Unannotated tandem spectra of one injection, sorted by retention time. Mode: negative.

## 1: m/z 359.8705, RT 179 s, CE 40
69.742:56.59
72.100:51.76
97.772:56.40
98.738:50.98
147.732:58.59
148.221:58.59
149.459:53.42
181.556:49.39
219.461:88.92
224.837:100.00
291.881:67.87

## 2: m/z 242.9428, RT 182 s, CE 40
59.012:7.28
61.987:6.60
116.927:7.98
118.965:21.48
137.138:6.62
146.960:87.11
152.039:6.40
157.955:7.19
174.955:100.00
219.751:12.30
219.777:35.86

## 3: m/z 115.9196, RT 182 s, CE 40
99.925:100.00
115.920:95.46

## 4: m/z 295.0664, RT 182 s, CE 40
136.932:25.10
158.122:25.59
158.976:25.71
175.954:30.88
282.831:100.00

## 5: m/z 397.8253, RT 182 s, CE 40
95.550:11.43
99.925:16.06
132.665:13.16
218.486:100.00
218.512:23.80

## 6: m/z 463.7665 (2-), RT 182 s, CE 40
72.049:18.16
92.098:14.65
101.365:14.83
127.735:15.86
137.132:15.76
154.782:14.43
196.528:15.19
218.499:24.66
224.817:15.93
224.841:36.11
244.777:17.30
267.233:100.00
277.908:14.55
283.801:22.42
351.793:14.87
681.959:18.73
708.991:19.47

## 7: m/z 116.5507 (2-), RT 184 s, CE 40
99.925:100.00
220.217:5.60

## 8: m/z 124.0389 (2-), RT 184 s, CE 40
55.026:18.85
66.824:14.24
84.673:14.45
87.924:100.00
94.029:21.43
105.934:33.09
117.683:15.22
124.039:23.36
136.070:17.69
224.833:24.52

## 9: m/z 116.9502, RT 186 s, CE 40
99.925:100.00
100.925:10.35
116.952:7.32

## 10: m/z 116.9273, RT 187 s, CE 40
99.925:16.82
100.925:1.59
116.928:100.00

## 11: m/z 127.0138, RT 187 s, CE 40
85.029:6.11
86.023:15.23
99.008:7.23
100.039:6.88
127.014:100.00

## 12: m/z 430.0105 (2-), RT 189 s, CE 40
60.321:13.90
69.636:17.58
78.300:13.37
78.958:100.00
114.383:13.33
138.899:13.51
189.931:13.90
196.436:14.61
202.160:14.83
221.186:75.05
225.764:15.45
252.141:17.44
360.942:14.49
465.048:15.39

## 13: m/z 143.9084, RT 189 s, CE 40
65.963:4.47
71.033:4.42
80.995:5.59
96.964:5.02
99.924:6.37
100.932:13.04
115.919:100.00
116.927:5.54

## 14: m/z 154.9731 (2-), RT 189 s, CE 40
55.018:8.88
66.943:19.23
66.993:22.04
78.958:9.01
84.540:9.04
87.007:26.35
96.959:19.79
110.910:14.84
110.983:100.00
111.044:13.50
112.015:35.38
112.039:11.99
113.042:9.97
114.950:13.87
126.902:16.51
140.010:46.66
154.973:31.48
219.000:65.41

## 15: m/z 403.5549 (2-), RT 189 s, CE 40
71.735:13.15
78.958:64.26
134.046:16.30
140.266:13.54
152.995:17.14
161.321:14.67
174.918:13.17
221.605:45.83
267.234:100.00
672.427:15.83

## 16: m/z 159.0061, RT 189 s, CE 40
68.994:4.01
70.998:8.74
86.993:12.25
97.065:4.17
99.924:3.07
102.987:37.45
114.987:8.09
127.869:6.62
130.982:100.00
131.984:6.70
141.867:4.28

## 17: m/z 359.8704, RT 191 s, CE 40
77.115:34.69
124.783:34.47
163.804:33.57
220.574:100.00
220.600:94.29
291.884:49.00

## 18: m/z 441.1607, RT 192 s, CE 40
51.666:17.22
81.977:15.86
96.416:14.82
97.236:16.69
158.657:16.63
165.480:14.45
220.064:100.00
261.475:15.36

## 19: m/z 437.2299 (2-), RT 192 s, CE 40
218.690:74.56
224.837:69.73
269.212:100.00
339.193:40.75
551.436:43.60

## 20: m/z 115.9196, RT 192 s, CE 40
99.925:93.90
115.920:100.00

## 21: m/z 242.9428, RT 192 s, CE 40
58.972:4.62
118.965:16.08
131.918:5.43
139.984:4.90
146.960:70.80
174.955:100.00
222.821:10.90
222.845:10.42

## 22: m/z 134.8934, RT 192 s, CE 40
75.007:2.77
87.008:1.03
99.924:4.89
117.917:0.77
134.893:100.00

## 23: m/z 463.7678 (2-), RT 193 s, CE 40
74.366:16.37
78.958:14.39
102.367:10.47
147.981:10.80
183.318:13.55
185.606:11.38
219.005:100.00
267.232:91.50
283.799:14.53
409.046:13.23
469.690:12.50

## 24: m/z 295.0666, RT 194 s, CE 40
150.981:18.62
183.925:23.34
220.218:100.00
236.796:17.92
244.830:18.36
250.842:36.21
282.831:73.39

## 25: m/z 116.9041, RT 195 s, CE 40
99.925:100.00
100.925:8.60
116.901:4.52

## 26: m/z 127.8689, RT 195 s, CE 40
68.997:27.86
84.984:21.78
86.023:40.17
99.924:15.87
100.039:32.13
113.994:16.06
127.870:100.00

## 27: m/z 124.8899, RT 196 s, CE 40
63.796:26.27
88.056:30.23
90.218:26.91
96.474:27.98
96.586:26.87
124.891:100.00

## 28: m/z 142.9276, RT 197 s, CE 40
75.008:100.00
102.986:30.96
113.925:29.44
123.039:23.91

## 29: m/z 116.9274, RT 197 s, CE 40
99.925:17.00
100.925:1.55
116.928:100.00

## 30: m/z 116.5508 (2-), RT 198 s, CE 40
99.925:100.00
218.329:5.60

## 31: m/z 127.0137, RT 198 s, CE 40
83.049:3.93
86.024:14.04
99.007:4.82
100.039:7.24
112.015:3.73
127.013:100.00

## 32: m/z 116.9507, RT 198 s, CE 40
99.925:100.00
100.925:10.74
116.954:6.60

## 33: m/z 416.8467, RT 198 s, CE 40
65.652:31.49
65.865:29.13
83.313:31.69
99.924:44.41
221.636:100.00
221.663:64.84
348.724:30.93

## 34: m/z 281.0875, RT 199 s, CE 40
93.106:14.87
103.919:33.11
115.920:18.18
128.877:24.77
150.041:41.89
159.805:15.87
173.829:18.10
174.877:20.96
220.218:100.00

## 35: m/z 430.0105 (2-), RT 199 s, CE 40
78.958:100.00
97.871:15.33
153.662:13.48
165.302:14.09
186.464:14.05
221.592:58.01
221.615:28.49
255.768:15.47
269.148:14.48
314.661:16.52
438.753:15.26
804.677:17.87

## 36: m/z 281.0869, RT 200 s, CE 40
66.058:21.18
103.919:52.00
115.919:26.71
150.041:49.78
164.929:34.96
191.917:23.82
216.977:19.47
220.173:100.00
220.199:45.29

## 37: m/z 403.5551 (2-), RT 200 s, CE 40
73.137:12.24
74.368:13.10
75.882:11.10
78.958:50.05
128.473:14.14
134.046:17.30
134.524:12.66
169.190:14.33
219.253:100.00
267.233:77.83
376.901:14.78

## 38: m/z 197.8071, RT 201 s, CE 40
87.924:3.50
98.955:3.11
103.919:41.14
114.950:4.49
122.893:21.61
123.901:8.81
141.911:12.19
142.945:3.30
160.841:37.26
162.838:100.00
169.906:6.83
197.807:71.09

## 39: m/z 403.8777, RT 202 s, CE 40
78.958:100.00
96.968:15.55
134.046:34.08
139.050:15.94
152.995:23.13
218.972:15.55
218.990:16.11
224.831:28.74
267.232:92.92
268.236:22.36
316.087:14.76

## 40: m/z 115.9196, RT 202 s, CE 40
99.925:100.00
115.920:99.22

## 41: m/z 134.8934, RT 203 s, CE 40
75.007:3.86
87.008:1.76
99.925:4.91
117.917:1.34
134.893:100.00

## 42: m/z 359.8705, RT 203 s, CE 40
94.050:74.27
103.918:82.28
225.766:70.61
234.992:79.35
291.219:100.00

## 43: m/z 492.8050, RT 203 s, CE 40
52.040:39.65
62.007:38.84
78.958:76.90
89.014:39.04
218.254:70.85
267.233:100.00

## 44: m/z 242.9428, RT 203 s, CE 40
50.052:5.21
118.965:27.59
146.960:85.94
174.955:100.00

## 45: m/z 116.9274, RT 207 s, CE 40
99.925:16.49
100.925:1.40
116.928:100.00

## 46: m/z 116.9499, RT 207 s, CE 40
99.925:100.00
100.925:9.48
116.949:6.73

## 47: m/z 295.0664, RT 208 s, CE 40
50.003:24.18
103.919:28.91
158.977:25.32
183.924:33.64
221.088:100.00
250.840:43.99
282.831:85.64

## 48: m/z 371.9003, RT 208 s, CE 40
62.217:20.56
80.297:21.20
103.919:21.86
184.511:23.77
221.287:100.00
235.927:59.52
285.563:20.50
290.459:23.54

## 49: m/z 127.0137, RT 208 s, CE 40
85.029:4.02
86.024:14.95
99.008:4.98
100.039:9.21
104.985:4.33
120.124:4.17
127.013:100.00

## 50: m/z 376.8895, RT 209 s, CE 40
220.610:100.00
235.611:21.15
365.097:24.11

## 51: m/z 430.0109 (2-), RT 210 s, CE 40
60.702:15.03
78.958:100.00
84.975:13.79
90.304:14.45
102.180:16.55
111.807:12.78
142.589:13.22
220.663:23.38
220.690:64.60
240.827:15.32
553.505:17.37
735.411:17.49

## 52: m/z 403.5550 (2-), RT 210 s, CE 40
56.062:11.77
62.641:11.54
67.311:11.50
71.491:11.41
73.903:11.72
78.073:11.28
78.958:63.33
108.836:11.08
120.468:13.92
152.994:12.42
157.365:11.73
218.882:100.00
243.878:11.84
267.233:78.91
303.454:14.78
531.020:13.90
680.549:15.33

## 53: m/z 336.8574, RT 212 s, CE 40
84.700:32.28
91.826:35.57
96.135:33.96
111.628:32.74
132.749:41.28
136.448:35.47
146.938:51.95
148.437:33.69
221.298:59.33
221.323:100.00
262.890:47.02

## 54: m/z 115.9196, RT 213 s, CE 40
99.925:100.00
115.920:99.56

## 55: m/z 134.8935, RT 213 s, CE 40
75.008:3.45
87.007:1.08
92.025:0.80
99.924:3.44
134.894:100.00

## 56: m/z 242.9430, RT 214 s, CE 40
116.927:9.59
118.965:20.84
146.960:83.35
149.048:6.82
174.955:100.00

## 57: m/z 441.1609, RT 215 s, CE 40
54.935:80.91
92.860:100.00
109.872:88.09
115.918:85.94

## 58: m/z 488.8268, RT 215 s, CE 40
58.741:26.07
60.294:24.85
60.588:24.04
78.420:21.07
139.745:26.66
221.208:100.00
248.664:28.47
352.851:28.15

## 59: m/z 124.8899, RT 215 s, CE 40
50.932:21.14
55.029:27.36
97.029:28.52
124.891:100.00

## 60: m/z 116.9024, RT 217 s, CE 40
99.925:100.00
100.925:8.79
116.903:7.57

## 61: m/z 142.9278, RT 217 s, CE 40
69.020:14.70
75.007:100.00
113.925:23.85
127.003:20.76

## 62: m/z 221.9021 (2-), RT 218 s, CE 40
73.784:8.76
87.924:32.75
88.968:10.97
99.924:14.66
103.919:100.00
118.899:10.75
121.169:8.30
132.958:22.55
134.894:9.63
162.441:8.88
177.912:11.80
184.875:9.78
186.872:17.05
203.832:14.68
219.247:18.75
219.273:48.10
225.219:9.63
248.649:8.58

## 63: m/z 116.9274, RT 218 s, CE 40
99.925:16.85
100.925:1.73
116.928:100.00

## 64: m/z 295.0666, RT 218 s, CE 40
65.007:21.91
68.028:23.52
101.951:20.02
158.977:42.90
221.965:93.70
250.842:28.44
282.830:100.00

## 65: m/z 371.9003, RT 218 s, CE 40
53.632:43.95
65.590:41.75
83.582:41.67
103.919:72.31
133.469:43.92
219.302:40.09
225.188:45.65
235.926:100.00

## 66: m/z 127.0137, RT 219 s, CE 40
85.028:7.75
86.024:12.38
99.008:4.55
100.039:5.90
127.014:100.00

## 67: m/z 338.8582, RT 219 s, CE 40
146.937:23.82
190.929:16.36
219.247:100.00
222.257:14.44

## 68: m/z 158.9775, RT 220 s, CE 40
70.997:7.86
86.992:12.62
97.064:5.70
99.925:3.50
102.987:41.06
114.988:5.81
127.869:3.94
130.982:100.00
131.984:4.39
141.867:4.33
158.978:6.92

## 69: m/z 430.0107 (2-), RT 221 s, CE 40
78.958:70.07
87.713:10.67
134.600:10.10
157.221:10.55
219.007:100.00
297.012:12.18
299.018:12.49
377.401:11.41
458.581:12.51
475.065:15.05
527.709:14.06
781.055:14.83

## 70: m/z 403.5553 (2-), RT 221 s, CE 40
68.920:13.22
78.958:57.91
95.613:14.04
134.046:29.08
152.995:30.44
221.583:26.68
221.609:38.13
255.897:13.94
261.892:17.94
267.232:100.00
289.885:18.24
312.448:16.04
627.009:16.86

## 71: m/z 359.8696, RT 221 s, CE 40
54.937:63.87
152.067:83.11
154.006:67.92
224.828:100.00
224.851:98.68
239.820:83.54
243.256:81.35
259.193:77.10
294.139:76.27

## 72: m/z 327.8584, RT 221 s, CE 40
90.932:65.38
221.866:100.00
281.854:90.19
292.751:32.23
307.807:34.28

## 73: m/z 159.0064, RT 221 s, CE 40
70.998:7.79
86.993:13.12
97.065:6.44
102.987:37.82
114.987:10.24
127.869:4.04
130.982:100.00
131.984:5.04
141.867:3.19

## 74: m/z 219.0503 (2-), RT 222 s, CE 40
99.924:44.74
103.919:46.31
127.869:27.22
129.866:100.00
130.874:25.93
159.859:42.58
160.859:33.09
161.856:91.24
166.865:24.86
172.993:17.81
174.863:22.36
184.876:43.25
189.850:42.55
191.740:16.49
201.834:42.19
206.862:17.44
313.804:18.99
398.832:19.34

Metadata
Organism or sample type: Edwardsiella tarda
Acquired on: Agilent 6470A
Preparation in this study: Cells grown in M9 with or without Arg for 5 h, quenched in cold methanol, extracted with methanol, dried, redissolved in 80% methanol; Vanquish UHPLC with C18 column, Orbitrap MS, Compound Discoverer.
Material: Bacterial cells
Strain: ATCC 15947
Treatment: control (no arginine)
Medium: M9 minimal medium
Time: 5 h
Data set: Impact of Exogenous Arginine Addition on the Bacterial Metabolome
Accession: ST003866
